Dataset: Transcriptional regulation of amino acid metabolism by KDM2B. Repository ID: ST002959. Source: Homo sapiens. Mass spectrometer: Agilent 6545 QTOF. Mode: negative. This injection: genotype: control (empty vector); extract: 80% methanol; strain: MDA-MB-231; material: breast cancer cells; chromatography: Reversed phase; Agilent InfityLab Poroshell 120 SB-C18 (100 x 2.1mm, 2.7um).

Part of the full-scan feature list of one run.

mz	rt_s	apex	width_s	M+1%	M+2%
120.9533	60	1.9e5	3	13	41
502.9170	60	1.8e5	3	36	-
376.9102	60	1.7e5	3	-	-
501.9213	60	1.6e5	3	-	-
154.9316	60	1.3e5	4	-	-
276.9537	60	1.3e5	4	-	-
138.9197	60	1.2e5	5	11	-
304.9149	60	1.1e5	4	-	-
314.8998	60	1.0e5	4	30	-
318.9463	60	9.8e4	3	11	-
474.9220	60	9.3e4	3	-	-
392.8869	60	8.5e4	3	33	-
186.9723	60	8.4e4	4	-	-
200.9187	60	7.7e4	5	-	-
377.9117	60	7.6e4	3	-	-
252.9007	60	7.5e4	3	19	95
156.9285	60	7.5e4	4	-	-
322.9411	60	7.2e4	4	-	-
390.9340	60	7.1e4	3	22	-
143.9830	60	7.1e4	3	-	-
428.8801	60	6.1e4	3	-	-
532.8749	60	5.9e4	3	39	-
202.9177	60	5.8e4	3	-	-
210.9492	60	5.4e4	3	-	-
176.8251	60	5.3e4	4	-	-
602.8824	60	4.9e4	2	-	-
292.9295	60	4.3e4	3	-	-
488.9013	60	4.2e4	2	-	-
348.9579	60	3.5e4	4	-	-
244.9633	61	2.6e5	4	24	33
198.9220	61	1.4e5	3	-	-
136.8709	61	1.1e5	4	-	-
134.8737	61	8.4e4	3	-	-
225.8965	61	4.8e4	5	-	-
470.9038	61	2.3e5	2	35	-
456.9235	61	1.1e5	2	-	-
628.8743	62	1.7e5	2	-	-
748.8722	62	2.8e5	3	-	-
308.9808	62	2.5e5	4	-	-
392.9517	62	2.4e5	3	-	-
324.9637	62	2.3e5	2	-	-
816.8607	62	2.1e5	3	47	-
240.9937	62	1.7e5	2	-	-
129.9744	62	6.7e4	2	-	-
140.9791	62	6.3e4	2	-	-
394.8907	62	5.8e4	2	-	-
210.9827	63	3.7e5	4	-	-
645.8877	63	3.5e5	3	-	-
718.8547	63	3.1e5	3	42	-
906.8408	63	2.9e5	3	-	-
376.9691	63	2.4e5	3	-	-
884.8455	63	2.0e5	3	-	-
374.9062	63	2.0e5	3	-	-
510.8812	63	2.0e5	3	-	-
611.8938	63	2.0e5	3	-	-
786.8408	63	2.0e5	3	68	-
442.8940	63	1.9e5	3	-	-
444.9567	63	1.8e5	3	-	-
580.9322	63	1.8e5	3	-	-
578.8697	63	1.7e5	3	-	-
804.8598	63	1.7e5	4	-	-
854.8263	63	1.6e5	3	-	-
646.8584	63	1.5e5	2	-	-
952.8319	63	1.3e5	3	-	-
824.8448	63	1.2e5	3	-	-
858.8359	63	7.4e4	3	-	-
970.8175	64	3.7e5	3	-	-
861.3485	64	3.6e5	3	133	-
721.8626	64	2.6e5	3	-	-
925.8258	64	2.2e5	2	-	-
782.3627	64	2.1e5	3	76	-
637.8978	64	1.5e5	2	-	-
745.8650	64	6.2e4	3	-	-
944.8105	65	3.4e5	3	-	-
880.8416	65	2.0e5	3	-	-
128.9583	65	1.8e5	4	-	-
172.9402	67	3.4e5	3	-	-
134.9421	67	2.7e5	3	-	-
256.8761	67	2.7e5	3	-	-
250.8427	67	1.5e5	3	-	-
477.6859	68	2.7e5	3	-	-
409.7441	68	2.2e5	5	-	-
447.7094	68	2.2e5	3	-	-
535.6455	69	2.4e5	5	-	-
140.9168	69	1.1e5	4	-	-
405.7169	70	1.8e5	4	-	-
521.6334	70	1.8e5	5	-	-
722.4990	70	1.6e5	4	-	-
658.5523	71	3.0e5	5	-	-
380.7410	71	2.3e5	5	-	-
531.6153	71	2.0e5	4	-	-
138.9196	71	1.8e5	3	-	-
565.6250	71	1.8e5	4	-	-
505.6670	71	1.7e5	5	-	-
381.7383	71	1.6e5	3	-	-
778.4589	71	1.5e5	3	-	-
697.5056	71	1.4e5	3	-	-
699.5047	71	1.1e5	4	-	-
168.8564	71	3.4e5	5	-	-
542.6311	71	3.3e5	6	-	-
